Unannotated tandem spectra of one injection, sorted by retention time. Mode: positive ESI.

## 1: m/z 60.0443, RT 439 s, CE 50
ms2 <- data.frame(m_z = c(42.0336, 43.0177, 60.0443),
  intensity = c(2, 35, 100))

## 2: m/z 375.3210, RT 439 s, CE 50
ms2 <- data.frame(m_z = c(50.8232, 50.9343, 78.5818, 121.1366, 308.6434, 316.6508),
  intensity = c(86, 87, 87, 99, 100, 94))

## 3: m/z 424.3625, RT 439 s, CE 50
ms2 <- data.frame(m_z = c(53.2432, 70.2504, 89.0595, 94.2694, 141.6975, 151.8181),
  intensity = c(72, 73, 100, 75, 74, 74))

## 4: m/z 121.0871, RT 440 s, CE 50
ms2 <- data.frame(m_z = c(47.3832, 48.6678, 61.2060, 74.0785, 121.0874),
  intensity = c(8, 8, 6, 100, 29))

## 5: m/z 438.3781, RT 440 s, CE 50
ms2 <- data.frame(m_z = c(96.3577, 99.6795, 108.0310, 146.8675, 160.5115, 322.4363),
  intensity = c(84, 76, 74, 85, 80, 100))

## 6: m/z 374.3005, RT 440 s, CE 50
ms2 <- data.frame(m_z = c(103.0979, 155.1386, 256.7134, 328.1758, 337.1046),
  intensity = c(100, 82, 100, 85, 89))

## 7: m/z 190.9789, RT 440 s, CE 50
ms2 <- data.frame(m_z = c(88.6849, 162.1911),
  intensity = c(96, 100))

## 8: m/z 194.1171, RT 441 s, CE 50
ms2 <- data.frame(m_z = c(58.0651, 107.0489, 135.0438, 194.1175),
  intensity = c(29, 26, 100, 78))

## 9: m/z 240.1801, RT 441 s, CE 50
ms2 <- data.frame(m_z = c(51.2050, 120.7117, 147.1319, 178.1653, 238.6731),
  intensity = c(72, 83, 85, 100, 76))

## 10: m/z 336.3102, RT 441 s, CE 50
ms2 <- data.frame(m_z = c(52.2368, 66.7880, 68.7974, 77.4805, 80.7597, 156.5683, 303.2431),
  intensity = c(82, 91, 84, 86, 90, 84, 100))

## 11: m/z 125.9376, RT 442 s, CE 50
ms2 <- data.frame(m_z = c(50.0307, 84.9112, 108.0438),
  intensity = c(16, 100, 26))

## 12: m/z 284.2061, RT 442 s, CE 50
ms2 <- data.frame(m_z = c(54.6603, 64.5786, 82.5129, 90.2477, 93.9962, 124.5523, 168.6058, 176.4175, 185.6045, 236.0919),
  intensity = c(77, 95, 98, 85, 92, 83, 81, 86, 84, 100))

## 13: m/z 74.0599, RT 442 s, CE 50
ms2 <- data.frame(m_z = c(46.0651, 74.0600),
  intensity = c(100, 6))

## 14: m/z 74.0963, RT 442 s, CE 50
ms2 <- data.frame(m_z = c(46.0651, 74.0964),
  intensity = c(11, 100))

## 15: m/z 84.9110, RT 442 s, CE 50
ms2 <- data.frame(m_z = c(84.9111),
  intensity = c(100))

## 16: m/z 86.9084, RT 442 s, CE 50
ms2 <- data.frame(m_z = c(86.9085, 87.0918),
  intensity = c(100, 1))

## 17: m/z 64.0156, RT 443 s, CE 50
ms2 <- data.frame(m_z = c(42.4382, 55.3167),
  intensity = c(82, 100))

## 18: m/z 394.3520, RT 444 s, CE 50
ms2 <- data.frame(m_z = c(74.0909, 115.5932, 372.7918, 378.6891),
  intensity = c(89, 94, 100, 87))

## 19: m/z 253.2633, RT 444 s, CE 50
ms2 <- data.frame(m_z = c(54.3973, 64.0813, 84.6439, 88.8480, 128.5066, 155.4192, 253.2649),
  intensity = c(36, 42, 37, 39, 35, 38, 100))

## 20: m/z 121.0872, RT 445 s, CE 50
ms2 <- data.frame(m_z = c(51.1491, 74.0785, 88.2074, 89.4216, 91.0737, 96.6061, 114.7983, 121.0877),
  intensity = c(8, 100, 7, 8, 7, 8, 7, 26))

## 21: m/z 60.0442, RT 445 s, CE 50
ms2 <- data.frame(m_z = c(42.0338, 43.0178, 60.0443),
  intensity = c(3, 35, 100))

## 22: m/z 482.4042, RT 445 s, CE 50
ms2 <- data.frame(m_z = c(64.0156, 89.0601, 112.9104, 277.8310),
  intensity = c(100, 88, 69, 87))

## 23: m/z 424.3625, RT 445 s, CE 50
ms2 <- data.frame(m_z = c(86.9942, 89.0600, 125.1227, 241.9636),
  intensity = c(100, 98, 96, 90))

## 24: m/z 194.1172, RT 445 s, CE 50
ms2 <- data.frame(m_z = c(58.0652, 107.0488, 135.0440, 194.1171),
  intensity = c(26, 25, 100, 65))

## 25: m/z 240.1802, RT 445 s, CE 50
ms2 <- data.frame(m_z = c(50.1384, 58.0653, 81.7588, 125.9057, 189.8368),
  intensity = c(85, 100, 88, 84, 83))

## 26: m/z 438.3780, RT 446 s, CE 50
ms2 <- data.frame(m_z = c(52.9880, 70.6399, 79.1183, 79.1613, 83.5899, 89.0600, 130.3302, 177.9864),
  intensity = c(47, 48, 49, 51, 54, 100, 51, 51))

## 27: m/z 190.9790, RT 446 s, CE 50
ms2 <- data.frame(m_z = c(53.6512, 59.0814, 60.3407, 62.1278, 76.5870, 113.9234, 121.4832, 121.6896, 162.5590),
  intensity = c(90, 83, 89, 97, 94, 100, 86, 95, 83))

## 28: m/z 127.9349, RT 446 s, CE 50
ms2 <- data.frame(m_z = c(82.0650, 86.9088, 116.0351),
  intensity = c(39, 100, 34))

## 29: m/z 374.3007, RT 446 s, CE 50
ms2 <- data.frame(m_z = c(52.0809, 57.8044, 58.1154, 66.8862, 96.1660, 144.2440, 183.5253, 191.1407),
  intensity = c(99, 94, 78, 84, 94, 95, 100, 100))

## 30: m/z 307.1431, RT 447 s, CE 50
ms2 <- data.frame(m_z = c(55.0049, 67.8119, 68.0152, 96.9840, 159.3020, 189.5188),
  intensity = c(80, 100, 86, 83, 97, 89))

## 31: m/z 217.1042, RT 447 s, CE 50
ms2 <- data.frame(m_z = c(51.3704, 56.3220, 59.7298, 66.9052, 95.1644),
  intensity = c(85, 100, 93, 84, 89))

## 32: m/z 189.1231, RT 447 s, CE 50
ms2 <- data.frame(m_z = c(64.4725, 83.1272, 83.5691, 101.9177, 102.0552, 107.8709),
  intensity = c(95, 90, 89, 96, 100, 90))

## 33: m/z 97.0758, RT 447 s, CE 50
ms2 <- data.frame(m_z = c(57.8119, 97.0759),
  intensity = c(9, 100))

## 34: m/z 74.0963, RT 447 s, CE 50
ms2 <- data.frame(m_z = c(46.0650, 74.0963),
  intensity = c(10, 100))

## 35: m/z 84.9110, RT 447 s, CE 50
ms2 <- data.frame(m_z = c(84.9111, 84.9324),
  intensity = c(100, 1))

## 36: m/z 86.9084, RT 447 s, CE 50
ms2 <- data.frame(m_z = c(79.8857, 86.9085),
  intensity = c(1, 100))

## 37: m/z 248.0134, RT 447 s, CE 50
ms2 <- data.frame(m_z = c(53.9890, 68.1549, 86.9085, 94.7470),
  intensity = c(5, 6, 100, 6))

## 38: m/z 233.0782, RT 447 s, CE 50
ms2 <- data.frame(m_z = c(50.0484, 62.0613, 66.0548, 68.0252, 76.9518, 103.0599, 103.0985, 103.1419, 115.1446, 138.9050, 164.0455, 168.1213, 169.9888, 182.9825, 193.9308, 205.7747, 206.0400, 210.2111),
  intensity = c(75, 80, 76, 72, 76, 71, 72, 71, 89, 88, 78, 79, 72, 83, 100, 74, 82, 74))

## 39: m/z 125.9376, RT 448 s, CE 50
ms2 <- data.frame(m_z = c(47.2624, 51.2310, 53.5768, 74.0317, 77.5322, 84.9110, 99.1680, 101.0940),
  intensity = c(20, 18, 22, 20, 24, 100, 22, 21))

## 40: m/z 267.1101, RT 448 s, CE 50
ms2 <- data.frame(m_z = c(163.6343, 230.5270, 267.1122),
  intensity = c(20, 18, 100))

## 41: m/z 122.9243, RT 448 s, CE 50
ms2 <- data.frame(m_z = c(76.0941, 80.0495, 95.0495),
  intensity = c(100, 49, 25))

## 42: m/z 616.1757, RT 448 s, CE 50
ms2 <- data.frame(m_z = c(183.0503, 268.1301, 497.1427, 498.1495, 557.1651, 616.1784),
  intensity = c(15, 15, 49, 53, 53, 100))

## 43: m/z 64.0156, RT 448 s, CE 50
ms2 <- data.frame(m_z = c(45.4386, 52.9529),
  intensity = c(96, 100))

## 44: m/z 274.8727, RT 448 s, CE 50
ms2 <- data.frame(m_z = c(58.4621, 108.6732, 117.6031, 122.9247, 209.5457),
  intensity = c(36, 32, 35, 100, 40))

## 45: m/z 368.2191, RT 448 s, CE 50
ms2 <- data.frame(m_z = c(52.0570, 100.7669, 130.7076, 194.9493, 304.8592),
  intensity = c(89, 84, 100, 99, 95))

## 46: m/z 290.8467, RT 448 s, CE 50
ms2 <- data.frame(m_z = c(57.1239, 85.3864, 105.2438, 122.9245),
  intensity = c(7, 6, 7, 100))

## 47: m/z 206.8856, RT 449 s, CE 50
ms2 <- data.frame(m_z = c(57.7780, 60.0844, 74.6943, 88.0792, 122.9245, 136.1928),
  intensity = c(22, 23, 24, 24, 100, 22))

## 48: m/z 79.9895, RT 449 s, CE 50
ms2 <- data.frame(m_z = c(45.8105, 48.1982, 55.5068, 75.6572),
  intensity = c(72, 85, 79, 100))

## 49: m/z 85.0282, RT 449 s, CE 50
ms2 <- data.frame(m_z = c(84.9111),
  intensity = c(100))

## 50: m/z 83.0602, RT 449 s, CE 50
ms2 <- data.frame(m_z = c(42.0338, 83.0603),
  intensity = c(100, 17))

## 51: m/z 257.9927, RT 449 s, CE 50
ms2 <- data.frame(m_z = c(68.0145, 94.6851, 109.2683),
  intensity = c(79, 100, 81))

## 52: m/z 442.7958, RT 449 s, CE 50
ms2 <- data.frame(m_z = c(52.6833, 78.6162, 86.7337, 90.9820, 112.6649, 140.0758, 332.8865),
  intensity = c(100, 87, 89, 85, 90, 85, 91))

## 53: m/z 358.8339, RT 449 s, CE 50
ms2 <- data.frame(m_z = c(60.0194, 64.3045, 102.5085, 122.9243, 132.2273),
  intensity = c(63, 66, 96, 100, 62))

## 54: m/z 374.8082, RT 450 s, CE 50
ms2 <- data.frame(m_z = c(62.2699, 66.7825, 66.8148, 83.8417, 122.9244, 175.8697, 228.4244, 258.4773),
  intensity = c(31, 36, 37, 38, 100, 32, 62, 34))

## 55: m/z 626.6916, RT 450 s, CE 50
ms2 <- data.frame(m_z = c(67.0080, 95.0189, 122.9244, 189.2343, 206.8865, 343.3603, 604.0744),
  intensity = c(15, 16, 100, 15, 46, 17, 17))

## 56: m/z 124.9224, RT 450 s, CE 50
ms2 <- data.frame(m_z = c(40.9612, 48.2865, 53.1974),
  intensity = c(100, 9, 9))

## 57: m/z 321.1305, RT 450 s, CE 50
ms2 <- data.frame(m_z = c(58.7188, 100.3880, 101.5491, 193.1629, 321.1329),
  intensity = c(68, 57, 62, 61, 100))

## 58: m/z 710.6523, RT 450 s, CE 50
ms2 <- data.frame(m_z = c(77.6540, 83.4948, 122.9241, 151.2870, 206.8861, 222.4415),
  intensity = c(14, 12, 100, 12, 51, 12))

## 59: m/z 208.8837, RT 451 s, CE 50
ms2 <- data.frame(m_z = c(124.9223, 132.0786),
  intensity = c(100, 69))

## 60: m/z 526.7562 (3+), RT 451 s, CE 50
ms2 <- data.frame(m_z = c(248.8630, 425.4565, 809.5798),
  intensity = c(89, 79, 100))

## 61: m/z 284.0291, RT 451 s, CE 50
ms2 <- data.frame(m_z = c(63.5116, 65.9932, 105.6665, 191.5884, 238.4733, 280.4097),
  intensity = c(100, 81, 87, 96, 97, 88))

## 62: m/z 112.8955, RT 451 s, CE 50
ms2 <- data.frame(m_z = c(44.0494, 56.9149, 70.0651, 96.0805, 112.8957),
  intensity = c(19, 15, 76, 100, 23))

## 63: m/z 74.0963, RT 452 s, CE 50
ms2 <- data.frame(m_z = c(46.0650, 74.0963),
  intensity = c(9, 100))

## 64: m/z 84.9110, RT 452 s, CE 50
ms2 <- data.frame(m_z = c(40.7157, 45.2949, 84.9111),
  intensity = c(2, 2, 100))

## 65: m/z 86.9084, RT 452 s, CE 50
ms2 <- data.frame(m_z = c(44.0599, 50.5909, 55.7259, 60.4746, 76.3873, 81.6937, 86.9085),
  intensity = c(4, 4, 4, 5, 5, 5, 100))

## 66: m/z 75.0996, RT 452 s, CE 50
ms2 <- data.frame(m_z = c(41.3059, 75.0996),
  intensity = c(12, 100))

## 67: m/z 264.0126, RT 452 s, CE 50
ms2 <- data.frame(m_z = c(59.3872, 70.1656, 116.6288, 194.4621, 221.1591),
  intensity = c(95, 95, 90, 91, 100))

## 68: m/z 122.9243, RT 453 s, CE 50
ms2 <- data.frame(m_z = c(76.0942, 80.0497, 94.9300, 95.0490, 122.9245),
  intensity = c(57, 33, 24, 17, 100))

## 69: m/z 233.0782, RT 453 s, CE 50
ms2 <- data.frame(m_z = c(56.5049, 64.7380, 65.1347, 70.7836, 147.4295, 182.6966),
  intensity = c(82, 100, 100, 89, 82, 92))

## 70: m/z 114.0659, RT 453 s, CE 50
ms2 <- data.frame(m_z = c(44.0494, 72.0806, 114.0658),
  intensity = c(100, 12, 98))

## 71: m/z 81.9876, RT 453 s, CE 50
ms2 <- data.frame(m_z = c(40.9612, 50.1464),
  intensity = c(100, 10))

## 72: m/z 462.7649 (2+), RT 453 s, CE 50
ms2 <- data.frame(m_z = c(101.0748, 118.3811, 122.9244, 124.9231, 279.1071, 342.6745, 771.5422, 908.1986),
  intensity = c(63, 62, 72, 100, 60, 69, 69, 68))

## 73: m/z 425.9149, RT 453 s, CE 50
ms2 <- data.frame(m_z = c(58.3324, 62.1597, 65.2873, 81.7739, 102.2662, 137.5842, 148.2683, 194.9118, 255.8778, 342.2947),
  intensity = c(96, 92, 97, 93, 99, 92, 100, 88, 100, 96))

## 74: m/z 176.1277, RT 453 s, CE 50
ms2 <- data.frame(m_z = c(73.5632, 96.1608, 112.3317, 130.5138, 148.6657, 176.1302),
  intensity = c(92, 97, 100, 88, 94, 100))

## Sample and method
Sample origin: Homo sapiens (uninfected)
Acquired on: Thermo Orbitrap Exploris 240
Time: 12 h
Treatment: vehicle (DMSO)
Material: red blood cells
Health: uninfected
This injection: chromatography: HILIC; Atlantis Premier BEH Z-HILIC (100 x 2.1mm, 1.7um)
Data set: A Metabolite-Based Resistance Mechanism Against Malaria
